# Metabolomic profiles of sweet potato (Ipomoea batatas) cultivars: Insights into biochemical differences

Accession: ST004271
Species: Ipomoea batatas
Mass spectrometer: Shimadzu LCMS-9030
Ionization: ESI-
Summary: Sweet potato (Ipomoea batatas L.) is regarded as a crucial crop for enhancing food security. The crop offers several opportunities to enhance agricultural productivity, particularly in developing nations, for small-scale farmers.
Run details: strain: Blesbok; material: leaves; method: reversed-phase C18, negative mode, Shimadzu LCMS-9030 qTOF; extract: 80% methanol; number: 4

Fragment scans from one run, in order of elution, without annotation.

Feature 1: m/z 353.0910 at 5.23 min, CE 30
[191.0564,1000]

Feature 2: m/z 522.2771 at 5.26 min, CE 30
[165.0778,651];[313.2016,1000]

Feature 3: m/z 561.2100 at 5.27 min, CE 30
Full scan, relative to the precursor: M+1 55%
[161.0243,536];[293.1765,1000];[325.2033,973];[493.2219,138]

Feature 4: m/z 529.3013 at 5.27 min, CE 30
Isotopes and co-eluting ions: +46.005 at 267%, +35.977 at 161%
[293.2107,1000]

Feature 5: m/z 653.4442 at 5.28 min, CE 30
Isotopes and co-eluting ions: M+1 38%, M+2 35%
[653.4459,1000]

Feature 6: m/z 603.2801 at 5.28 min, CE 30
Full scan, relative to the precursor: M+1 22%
[161.0239,786];[603.2808,1000]

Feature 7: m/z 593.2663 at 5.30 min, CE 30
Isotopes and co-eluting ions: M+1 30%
[121.0285,72];[225.0075,193];[593.2653,1000]

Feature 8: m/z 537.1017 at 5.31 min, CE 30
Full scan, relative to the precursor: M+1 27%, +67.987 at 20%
[375.0712,1000]

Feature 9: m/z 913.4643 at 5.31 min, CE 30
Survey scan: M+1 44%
[913.4662,1000]

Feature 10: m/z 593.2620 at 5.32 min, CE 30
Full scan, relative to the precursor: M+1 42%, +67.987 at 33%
[121.0292,48];[359.1432,39];[593.2663,1000]

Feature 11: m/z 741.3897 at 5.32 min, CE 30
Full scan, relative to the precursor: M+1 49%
[362.3878,55];[741.3908,1000]

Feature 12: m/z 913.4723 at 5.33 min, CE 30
[913.4700,1000]

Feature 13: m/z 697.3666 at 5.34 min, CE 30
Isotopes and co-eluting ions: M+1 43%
[697.3669,1000]

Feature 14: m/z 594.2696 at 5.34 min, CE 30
[594.2698,1000]

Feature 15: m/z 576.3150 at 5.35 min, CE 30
[294.2159,1000]

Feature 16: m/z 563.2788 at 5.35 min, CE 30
[161.0246,721];[563.2859,1000]

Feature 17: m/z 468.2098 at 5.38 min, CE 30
[147.0450,204];[164.0722,393];[388.2501,1000];[423.8093,118]

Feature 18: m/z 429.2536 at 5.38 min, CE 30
[153.5464,1000]

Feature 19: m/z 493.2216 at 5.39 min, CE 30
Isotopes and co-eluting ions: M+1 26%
[167.0147,125];[249.1859,254];[275.1654,120];[281.2125,78];[293.1765,1000];
[325.2019,535]

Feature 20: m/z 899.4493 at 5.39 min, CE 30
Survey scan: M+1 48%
[725.4001,546];[899.4498,1000]

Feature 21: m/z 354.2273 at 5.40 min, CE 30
[286.2417,1000]

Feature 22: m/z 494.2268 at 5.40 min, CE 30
[294.1786,1000]

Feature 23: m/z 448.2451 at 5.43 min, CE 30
[135.0421,255];[161.0251,1000];[162.0278,662]

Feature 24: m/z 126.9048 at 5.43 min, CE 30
[126.9040,1000]

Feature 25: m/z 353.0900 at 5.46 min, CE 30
[191.0569,1000]

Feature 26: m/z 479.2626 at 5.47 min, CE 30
[161.0248,1000];[273.6428,72];[285.2049,265]

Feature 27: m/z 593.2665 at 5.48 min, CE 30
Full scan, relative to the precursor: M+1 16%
[225.0074,193];[593.2640,1000]

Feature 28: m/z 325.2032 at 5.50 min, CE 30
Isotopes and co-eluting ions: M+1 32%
[275.1639,1000]

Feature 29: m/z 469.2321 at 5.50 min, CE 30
[260.8897,1000]

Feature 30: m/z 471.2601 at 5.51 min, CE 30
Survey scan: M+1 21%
[471.2387,1000]

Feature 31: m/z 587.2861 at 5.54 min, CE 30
[161.0228,335];[587.2879,1000]

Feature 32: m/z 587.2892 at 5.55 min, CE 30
[161.0237,724];[587.2910,1000]

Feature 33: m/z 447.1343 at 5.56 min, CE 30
[133.0281,172];[135.0450,130];[148.9990,87];[161.0242,905];[285.2093,131];
[447.1351,1000]

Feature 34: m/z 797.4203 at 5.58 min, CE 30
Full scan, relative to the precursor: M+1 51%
[554.2149,201];[753.3970,568];[797.4219,1000]

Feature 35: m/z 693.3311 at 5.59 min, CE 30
[249.1864,492];[397.1374,1000]

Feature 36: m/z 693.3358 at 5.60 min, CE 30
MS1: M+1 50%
[249.1900,888];[397.1346,1000]

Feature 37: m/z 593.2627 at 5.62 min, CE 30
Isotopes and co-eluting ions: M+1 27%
[593.2658,1000]

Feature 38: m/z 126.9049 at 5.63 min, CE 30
[126.9056,1000]

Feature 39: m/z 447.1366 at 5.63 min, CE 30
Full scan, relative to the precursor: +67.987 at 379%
[161.0243,174];[447.1354,1000]

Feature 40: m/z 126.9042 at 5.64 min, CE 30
[126.9052,1000]

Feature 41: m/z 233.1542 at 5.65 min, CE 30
[233.1547,1000]

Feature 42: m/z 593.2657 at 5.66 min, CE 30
[225.0048,292];[593.2648,1000]

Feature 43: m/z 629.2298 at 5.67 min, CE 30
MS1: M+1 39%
[468.1777,509];[585.2744,604];[629.2255,1000]

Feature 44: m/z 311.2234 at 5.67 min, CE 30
[311.1677,1000]

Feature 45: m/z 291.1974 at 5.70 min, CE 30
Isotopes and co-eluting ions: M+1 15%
[166.6582,1000]

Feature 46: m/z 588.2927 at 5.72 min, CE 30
[161.0238,708];[588.2937,1000]

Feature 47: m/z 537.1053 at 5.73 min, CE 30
[375.0700,1000]

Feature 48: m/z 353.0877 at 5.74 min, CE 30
[191.0557,1000]

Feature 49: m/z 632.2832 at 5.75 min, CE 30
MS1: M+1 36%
[161.0231,222];[162.0260,103];[179.0341,92];[588.2888,1000]

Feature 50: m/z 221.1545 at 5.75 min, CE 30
[184.5195,234];[205.1239,832];[221.1529,1000]

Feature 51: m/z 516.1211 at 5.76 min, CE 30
[173.0444,1000];[191.0554,783]

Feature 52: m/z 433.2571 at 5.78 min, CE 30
[119.0501,365];[145.0290,1000]

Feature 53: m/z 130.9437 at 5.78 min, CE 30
[100.9327,1000]

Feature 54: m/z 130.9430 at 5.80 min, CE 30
[100.9326,1000]

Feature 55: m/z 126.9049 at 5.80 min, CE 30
[126.9035,1000]

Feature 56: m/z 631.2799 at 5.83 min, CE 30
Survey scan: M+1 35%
[161.0242,387];[179.0349,149];[587.2887,1000]

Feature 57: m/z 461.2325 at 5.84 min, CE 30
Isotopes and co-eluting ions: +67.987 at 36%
[293.2103,1000]

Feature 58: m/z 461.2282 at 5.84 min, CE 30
[275.2056,496];[293.2134,1000]

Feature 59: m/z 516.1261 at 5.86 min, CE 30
[194.4593,1000]

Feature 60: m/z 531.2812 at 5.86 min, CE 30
[249.1858,1000]
